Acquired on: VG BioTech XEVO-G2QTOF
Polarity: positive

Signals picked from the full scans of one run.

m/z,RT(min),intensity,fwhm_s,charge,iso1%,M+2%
466.112,3.98,9.7e2,1,-,-,-
590.281,3.98,7.2e2,1,1,39,-
624.288,3.98,1.5e3,1,-,-,-
407.296,3.98,1.4e3,3,1,36,-
227.164,3.98,1.1e3,4,1,13,-
209.153,3.99,1.4e3,5,-,-,-
329.249,3.99,9.1e2,1,-,-,-
339.108,3.99,9.7e2,2,-,-,-
133.101,3.99,5.6e2,4,-,-,-
590.276,3.99,5.6e2,0,-,-,-
169.085,3.99,1.4e3,3,-,-,-
206.081,3.99,1.0e3,2,-,-,-
321.141,3.99,8.8e2,1,1,25,-
453.261,3.99,8.0e2,2,1,36,-
191.143,4.00,1.1e3,4,-,-,-
344.148,4.00,1.4e3,3,-,-,-
201.164,4.00,7.3e2,4,-,-,-
503.186,4.00,5.5e2,1,-,-,-
182.081,4.00,1.1e3,2,-,-,-
476.229,4.01,1.6e3,2,-,-,-
569.245,4.01,8.0e2,2,-,-,-
625.293,4.01,5.8e2,2,-,-,-
339.103,4.01,1.2e3,2,-,-,-
606.273,4.01,9.3e2,2,-,-,-
608.294,4.02,7.6e2,1,1,41,-
249.111,4.02,1.5e3,3,-,-,-
579.213,4.02,8.8e2,2,-,-,-
158.961,4.03,9.5e2,4,-,-,-
612.162,4.03,9.4e2,2,-,-,-
688.263,4.04,5.8e2,3,-,-,-
626.294,4.04,6.3e2,2,-,-,-
688.256,4.05,5.6e2,2,-,-,-
339.104,4.05,1.3e3,2,-,-,-
173.132,4.06,6.1e2,5,-,-,-
351.108,4.06,1.2e3,2,-,-,-
491.299,4.07,5.5e2,1,-,-,-
467.230,4.07,1.2e3,2,-,-,-
304.054,4.07,8.9e2,3,-,-,-
182.190,4.07,7.6e2,5,-,-,-
329.243,4.07,5.5e2,1,-,-,-
395.329,4.08,1.2e3,3,-,-,-
210.157,4.08,6.8e2,1,-,-,-
517.240,4.08,5.9e2,2,-,-,-
573.376,4.08,9.3e2,2,-,-,-
591.391,4.08,1.2e3,3,-,-,-
915.499,4.08,6.5e2,1,-,-,-
301.179,4.09,1.8e3,3,1,20,-
411.325,4.09,9.5e2,3,-,-,-
329.247,4.09,1.2e3,2,-,-,-
377.320,4.09,1.1e3,3,-,-,-
753.315,4.09,9.6e2,2,-,-,-
477.199,4.09,5.6e2,1,-,-,-
753.444,4.09,1.1e3,3,1,41,-
413.339,4.09,1.0e3,3,-,-,-
393.315,4.09,8.7e2,3,-,-,-
283.168,4.09,7.1e2,4,-,-,-
499.231,4.09,5.6e2,2,-,-,-
555.366,4.09,9.6e2,2,1,41,-
753.342,4.09,6.3e2,1,-,-,-
466.102,4.09,5.7e2,2,-,-,-
597.171,4.09,1.4e3,3,-,-,-
591.382,4.09,1.1e3,1,-,-,-
573.394,4.09,5.7e2,1,-,-,-
227.164,4.10,1.5e3,3,1,18,-
311.238,4.10,1.2e3,3,-,-,-
517.250,4.10,6.6e2,1,-,-,-
434.271,4.10,5.6e2,2,1,31,-
754.344,4.10,1.6e3,2,-,-,-
606.272,4.10,6.8e2,1,-,-,-
314.140,4.10,5.8e2,2,-,-,-
441.301,4.10,1.3e3,3,1,39,-
603.353,4.10,1.1e3,2,1,40,-
753.326,4.10,1.0e3,2,-,-,-
933.255,4.10,1.0e3,3,-,-,-
329.244,4.10,1.0e3,1,-,-,-
945.470,4.10,5.6e2,3,-,-,-
933.268,4.11,1.0e3,2,1,41,-
423.290,4.11,9.9e2,3,-,-,-
319.190,4.11,8.6e2,3,-,-,-
325.113,4.11,6.7e2,2,-,-,-
253.141,4.11,6.3e2,1,-,-,-
783.411,4.11,5.8e2,3,-,-,-
621.365,4.11,8.9e2,3,1,30,-
573.382,4.11,7.7e2,2,-,-,-
327.229,4.11,7.0e2,2,-,-,-
211.133,4.11,5.9e2,2,-,-,-
783.424,4.11,6.7e2,3,-,-,-
592.298,4.11,6.5e2,1,-,-,-
235.132,4.11,6.0e2,1,-,-,-
933.284,4.11,6.7e2,1,-,-,-
207.137,4.12,9.3e2,4,-,-,-
327.237,4.12,5.8e2,1,-,-,-
225.149,4.12,9.4e2,3,-,-,-
227.161,4.12,6.3e2,1,-,-,-
182.189,4.12,6.2e2,0,-,-,-
319.192,4.13,6.9e2,1,1,29,-
606.286,4.14,1.1e3,1,-,-,-
611.159,4.14,7.2e2,2,-,-,-
590.281,4.14,7.3e2,3,-,-,-
339.109,4.14,9.9e2,3,-,-,-
625.295,4.14,7.7e2,1,-,-,-
197.117,4.14,1.1e3,2,1,19,-
339.106,4.14,9.5e2,1,-,-,-
625.273,4.14,7.5e2,1,-,-,-
195.065,4.14,5.5e2,3,-,-,-
422.198,4.15,1.2e3,3,-,-,-
476.191,4.15,1.8e3,5,1,30,-
201.164,4.15,5.6e2,4,-,-,-
193.158,4.15,9.2e2,3,-,-,-
133.101,4.15,9.0e2,4,-,-,-
592.292,4.15,9.2e2,4,-,-,-
175.148,4.16,1.8e3,3,-,-,-
237.187,4.16,6.0e2,2,-,-,-
607.266,4.16,7.1e2,3,-,-,-
607.277,4.16,1.4e3,4,-,-,-
626.290,4.16,8.3e2,2,-,-,-
592.279,4.16,6.1e2,2,-,-,-
491.304,4.19,6.5e2,3,-,-,-
812.358,4.19,5.5e2,3,1,81,-
684.267,4.19,6.1e2,3,1,43,-
588.265,4.19,5.6e2,2,-,-,-
624.268,4.19,7.9e2,1,-,-,-
504.256,4.19,1.5e3,2,-,-,-
364.148,4.19,8.8e2,1,-,-,-
598.174,4.20,1.3e3,3,1,25,-
745.306,4.20,1.3e3,4,-,-,-
624.288,4.20,1.2e3,2,-,-,-
746.299,4.20,5.9e2,2,-,-,-
633.122,4.20,5.7e2,1,-,-,-
211.169,4.20,6.9e2,2,-,-,-
680.259,4.21,5.6e2,0,-,-,-
609.287,4.22,1.1e3,1,-,-,-
373.223,4.22,7.8e2,2,-,-,-
606.263,4.22,7.3e2,1,-,-,-
606.276,4.23,1.1e3,1,-,-,-
253.179,4.23,6.6e2,2,-,-,-
624.292,4.23,8.4e2,3,-,-,-
609.294,4.23,1.4e3,4,-,-,-
207.138,4.23,6.8e2,4,-,-,-
680.253,4.23,6.2e2,1,-,-,-
626.302,4.24,8.5e2,2,1,45,-
295.102,4.24,8.4e2,2,-,-,-
414.235,4.24,1.5e3,2,-,-,-
442.265,4.24,1.5e3,3,-,-,-
435.161,4.24,1.5e3,2,-,-,-
219.177,4.24,6.2e2,3,-,-,-
591.277,4.24,6.0e2,1,-,-,-
597.166,4.24,7.9e2,1,1,33,-
318.070,4.25,8.7e2,1,-,-,-
501.248,4.25,6.9e2,3,-,-,-
127.039,4.25,6.6e2,2,-,-,-
406.205,4.25,6.1e2,2,-,-,-
590.278,4.25,1.5e3,3,1,51,-
501.254,4.25,5.6e2,1,-,-,-
599.216,4.25,5.5e2,2,1,43,-
480.128,4.25,6.1e2,1,-,-,-
339.107,4.25,8.5e2,3,-,-,-
207.141,4.25,7.5e2,1,-,-,-
219.174,4.25,7.2e2,3,-,-,-
328.235,4.26,6.5e2,2,-,-,-
519.264,4.26,5.5e2,3,-,-,-
309.223,4.26,1.2e3,1,-,-,-
460.315,4.26,6.0e2,2,-,-,-
594.290,4.26,6.0e2,1,-,-,-
1149.548,4.26,5.9e2,1,1,65,-
133.101,4.26,5.6e2,4,-,-,-
783.420,4.26,1.4e3,2,1,45,-
312.122,4.26,1.1e3,2,1,32,-
1149.521,4.26,7.1e2,1,1,46,-
586.353,4.26,6.3e2,1,-,-,-
459.310,4.26,1.6e3,2,-,-,-
654.257,4.26,1.0e3,2,1,44,-
639.370,4.26,6.7e2,2,-,-,-
665.206,4.26,5.9e2,1,-,-,-
345.243,4.27,1.7e3,3,-,-,-
585.342,4.27,1.4e3,2,1,34,-
175.148,4.27,7.7e2,3,-,-,-
314.140,4.27,7.1e2,1,-,-,-
951.260,4.27,5.5e2,1,-,-,-
167.070,4.27,1.5e3,4,-,-,-
193.158,4.27,8.8e2,2,-,-,-
314.136,4.27,6.3e2,1,-,-,-
672.271,4.27,6.2e2,1,-,-,-
590.266,4.27,5.9e2,1,-,-,-
309.220,4.27,9.8e2,2,-,-,-
594.301,4.27,5.9e2,2,-,-,-
950.244,4.28,9.2e2,1,-,-,-
593.312,4.28,9.1e2,1,-,-,-
424.288,4.28,7.4e2,1,-,-,-
309.213,4.28,5.6e2,3,-,-,-
506.267,4.28,1.1e3,2,-,-,-
437.267,4.28,7.2e2,2,-,-,-
585.230,4.28,6.0e2,1,-,-,-
312.128,4.28,9.0e2,1,-,-,-
626.299,4.28,9.0e2,2,-,-,-
950.267,4.28,1.9e3,3,-,-,-
783.411,4.28,8.9e2,1,-,-,-
562.204,4.28,6.1e2,0,-,-,-
287.124,4.28,6.0e2,1,-,-,-
510.212,4.29,1.8e3,2,-,-,-
